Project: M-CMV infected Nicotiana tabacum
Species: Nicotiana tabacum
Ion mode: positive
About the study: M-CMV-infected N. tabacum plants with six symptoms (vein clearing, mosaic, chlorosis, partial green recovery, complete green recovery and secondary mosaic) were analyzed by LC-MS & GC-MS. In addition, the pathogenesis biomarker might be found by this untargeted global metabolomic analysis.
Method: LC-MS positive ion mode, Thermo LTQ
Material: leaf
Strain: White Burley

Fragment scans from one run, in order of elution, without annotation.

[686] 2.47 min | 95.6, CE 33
94.9 (92%)
96.0 (100%)

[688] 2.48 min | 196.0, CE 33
163.3 (17%)
163.9 (100%)
177.1 (5%)
178.1 (4%)
179.0 (3%)
181.9 (5%)

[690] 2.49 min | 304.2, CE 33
199.1 (18%)
285.4 (3%)
286.2 (12%)
286.8 (100%)

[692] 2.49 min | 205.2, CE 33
148.9 (12%)
169.0 (9%)
170.0 (29%)
173.9 (3%)
185.9 (41%)
187.0 (100%)
188.0 (9%)

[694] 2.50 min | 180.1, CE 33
123.0 (3%)
132.1 (17%)
133.1 (71%)
134.1 (74%)
135.0 (15%)
147.1 (3%)
148.0 (6%)
151.0 (3%)
152.2 (3%)
161.1 (8%)
162.2 (15%)
163.1 (100%)
180.2 (3%)

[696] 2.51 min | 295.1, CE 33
136.0 (3%)
198.1 (2%)
233.0 (8%)
250.3 (2%)
250.9 (5%)
262.0 (2%)
276.9 (6%)
277.8 (100%)

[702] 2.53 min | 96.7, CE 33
95.9 (85%)
96.8 (100%)

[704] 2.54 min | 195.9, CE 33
163.9 (100%)
177.1 (5%)
178.1 (3%)
179.0 (3%)
181.6 (5%)

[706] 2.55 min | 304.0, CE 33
111.0 (2%)
199.2 (25%)
225.1 (3%)
268.3 (2%)
272.1 (2%)
285.0 (3%)
286.3 (24%)
286.9 (100%)

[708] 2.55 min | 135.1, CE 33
89.0 (100%)
106.9 (4%)
117.0 (2%)
135.1 (43%)

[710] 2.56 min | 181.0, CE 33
122.0 (66%)
131.9 (6%)
133.1 (78%)
134.0 (98%)
135.0 (22%)
136.0 (65%)
138.0 (6%)
149.0 (18%)
152.1 (2%)
153.0 (13%)
161.1 (3%)
162.2 (12%)
163.2 (99%)
164.1 (100%)

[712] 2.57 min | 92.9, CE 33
60.9 (15%)
73.9 (2%)
75.0 (2%)
90.9 (1%)
92.8 (100%)

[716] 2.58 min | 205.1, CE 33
149.0 (13%)
168.4 (2%)
169.1 (8%)
170.0 (29%)
174.0 (3%)
186.1 (47%)
187.1 (100%)
188.1 (8%)

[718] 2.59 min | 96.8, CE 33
95.9 (77%)
97.0 (100%)

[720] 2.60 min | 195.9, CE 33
163.1 (20%)
163.8 (100%)
177.1 (7%)
178.0 (6%)
179.0 (3%)
181.7 (6%)

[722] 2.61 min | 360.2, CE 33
163.0 (66%)
180.1 (6%)
181.0 (100%)
197.1 (5%)
198.1 (7%)
324.5 (3%)
325.2 (10%)

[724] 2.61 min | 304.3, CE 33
111.0 (2%)
199.2 (22%)
285.3 (4%)
286.4 (41%)
287.1 (100%)

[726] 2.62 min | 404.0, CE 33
180.1 (5%)
207.1 (24%)
225.0 (100%)
386.7 (4%)

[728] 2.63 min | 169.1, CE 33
151.0 (100%)

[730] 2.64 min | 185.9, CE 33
110.0 (100%)
111.0 (7%)
138.0 (4%)
139.0 (10%)
140.1 (2%)
143.0 (2%)
149.0 (2%)
151.1 (2%)
153.1 (5%)
154.0 (2%)
156.9 (16%)
158.1 (3%)
167.0 (78%)
168.1 (23%)
169.0 (35%)

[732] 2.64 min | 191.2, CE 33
92.0 (2%)
106.4 (5%)
107.2 (3%)
111.0 (3%)
118.0 (12%)
127.4 (2%)
129.9 (27%)
132.9 (7%)
133.9 (4%)
136.1 (3%)
143.9 (4%)
145.1 (2%)
147.0 (5%)
148.1 (6%)
154.1 (6%)
159.2 (3%)
160.0 (4%)
161.1 (22%)
164.2 (3%)
172.2 (40%)
173.0 (100%)
173.9 (14%)

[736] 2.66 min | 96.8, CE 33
68.9 (1%)
97.0 (100%)

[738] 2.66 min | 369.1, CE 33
110.0 (5%)
185.1 (100%)

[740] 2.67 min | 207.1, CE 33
75.9 (7%)
88.8 (4%)
106.0 (4%)
109.9 (6%)
123.2 (25%)
135.4 (2%)
137.0 (3%)
147.0 (20%)
150.9 (17%)
161.3 (7%)
162.9 (5%)
170.9 (29%)
172.2 (3%)
174.0 (15%)
175.0 (7%)
179.0 (5%)
188.3 (30%)
189.3 (100%)
190.1 (35%)
193.1 (9%)
207.1 (8%)

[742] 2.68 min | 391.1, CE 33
206.4 (16%)
207.1 (100%)

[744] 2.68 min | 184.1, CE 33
108.9 (27%)
109.9 (100%)
139.1 (2%)
156.0 (2%)
156.9 (3%)
166.2 (15%)
167.0 (33%)

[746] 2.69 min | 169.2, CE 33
139.1 (2%)
141.1 (11%)
150.2 (28%)
151.0 (100%)
152.0 (4%)

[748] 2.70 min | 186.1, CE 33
110.0 (100%)
111.0 (7%)
139.0 (3%)
153.7 (3%)
156.9 (4%)
167.0 (40%)
168.0 (6%)
169.0 (3%)

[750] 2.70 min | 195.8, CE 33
163.1 (18%)
163.9 (100%)
177.1 (7%)
178.1 (5%)
179.0 (3%)
181.2 (2%)
182.0 (4%)

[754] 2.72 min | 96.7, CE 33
95.9 (65%)
97.0 (100%)

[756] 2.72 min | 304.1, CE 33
199.1 (18%)
285.4 (4%)
286.8 (100%)

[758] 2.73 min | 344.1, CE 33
327.3 (100%)

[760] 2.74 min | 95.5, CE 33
94.9 (100%)

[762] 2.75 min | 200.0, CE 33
154.1 (100%)
182.9 (11%)

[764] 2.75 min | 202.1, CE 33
153.9 (5%)
155.0 (28%)
156.0 (100%)
183.8 (4%)
185.0 (11%)

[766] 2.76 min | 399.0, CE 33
153.9 (13%)
200.0 (100%)

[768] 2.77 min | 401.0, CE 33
153.9 (12%)
155.0 (5%)
155.9 (5%)
200.1 (100%)
201.1 (58%)
202.0 (38%)

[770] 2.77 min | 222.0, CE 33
84.0 (8%)
101.1 (3%)
133.6 (4%)
147.0 (3%)
151.0 (2%)
161.2 (5%)
163.1 (7%)
164.8 (14%)
166.0 (5%)
175.1 (7%)
176.1 (6%)
177.1 (27%)
178.2 (20%)
179.2 (2%)
186.1 (3%)
186.9 (3%)
189.1 (5%)
190.0 (6%)
193.1 (11%)
202.0 (3%)
203.1 (45%)
204.2 (100%)
205.0 (34%)
206.3 (2%)
207.1 (2%)

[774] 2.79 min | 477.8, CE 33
149.0 (37%)
169.8 (11%)
200.0 (40%)
202.3 (10%)
205.0 (21%)
278.2 (28%)
279.0 (100%)
279.9 (6%)
285.3 (6%)
295.1 (24%)
296.2 (24%)
297.1 (8%)
298.1 (11%)
314.3 (10%)
334.8 (27%)
335.5 (7%)
371.4 (7%)
404.1 (37%)
405.1 (7%)
406.1 (30%)
412.5 (45%)
417.3 (10%)
430.4 (12%)
432.4 (8%)
433.3 (31%)
434.4 (14%)
435.3 (19%)
439.8 (11%)
442.0 (7%)
445.0 (11%)
446.0 (13%)
451.7 (23%)
458.4 (25%)
459.3 (36%)
460.3 (35%)
461.2 (9%)

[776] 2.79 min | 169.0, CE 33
123.1 (2%)
136.9 (3%)
140.0 (3%)
140.9 (33%)
150.1 (44%)
151.1 (100%)
152.1 (51%)
